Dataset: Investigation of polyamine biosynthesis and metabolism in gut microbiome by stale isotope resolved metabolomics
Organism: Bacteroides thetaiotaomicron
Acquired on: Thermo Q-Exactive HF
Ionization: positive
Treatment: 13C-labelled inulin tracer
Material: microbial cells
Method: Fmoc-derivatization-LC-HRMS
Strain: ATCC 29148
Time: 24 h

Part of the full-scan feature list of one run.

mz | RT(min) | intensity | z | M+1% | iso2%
190.0500 | 11.54 | 4.1e6 | 1 | 12 | -
306.1187 | 11.54 | 3.8e6 | 2 | 43 | -
209.0886 | 11.54 | 3.7e6 | - | - | -
718.5826 | 11.54 | 3.6e6 | - | - | -
360.2979 | 11.54 | 3.3e6 | 1 | 15 | -
423.3622 | 11.54 | 3.0e6 | 1 | 36 | -
612.4835 | 11.54 | 3.0e6 | 1 | 44 | -
270.2792 | 11.54 | 2.6e6 | - | - | -
445.1948 | 11.54 | 2.5e6 | 2 | 63 | -
318.6460 | 11.54 | 2.3e6 | 2 | 33 | -
307.1379 | 11.54 | 2.3e6 | 2 | 39 | -
492.3474 | 11.54 | 1.6e6 | 1 | 37 | -
429.2198 | 11.54 | 1.5e6 | 2 | 53 | -
208.0695 | 11.54 | 1.4e6 | - | - | -
314.3054 | 11.54 | 1.1e6 | 1 | 35 | 21
379.0839 | 11.54 | 8.8e5 | - | - | -
258.0407 | 11.54 | 8.6e5 | - | - | -
320.0809 | 11.54 | 8.3e5 | - | - | -
219.1744 | 11.54 | 8.1e5 | - | - | -
305.2145 | 11.54 | 7.3e5 | - | - | -
85.0765 | 11.55 | 1.6e6 | - | - | -
83.0610 | 11.56 | 3.5e6 | - | - | -
110.0716 | 11.56 | 2.0e6 | - | - | -
124.0872 | 11.56 | 1.8e6 | - | - | -
579.2930 | 11.56 | 1.3e6 | 1 | 31 | -
101.0714 | 11.56 | 9.9e5 | - | - | -
149.0324 | 11.56 | 9.1e5 | - | - | -
97.0765 | 11.56 | 8.3e5 | - | - | -
441.3729 | 11.57 | 5.3e6 | 1 | 33 | 6
149.0168 | 11.57 | 2.2e6 | - | - | -
151.0305 | 11.57 | 8.2e5 | - | - | -
212.1435 | 11.58 | 5.8e6 | - | - | -
455.3521 | 11.58 | 2.3e6 | 1 | 28 | -
719.5861 | 11.58 | 1.7e6 | - | - | -
318.1183 | 11.58 | 8.0e5 | - | - | -
265.2526 | 11.60 | 8.1e5 | - | - | -
352.3394 | 11.61 | 4.1e6 | - | - | -
213.1468 | 11.61 | 9.8e5 | - | - | -
358.3679 | 11.62 | 5.4e6 | 1 | 23 | -
547.2594 | 11.62 | 4.4e6 | 1 | 39 | -
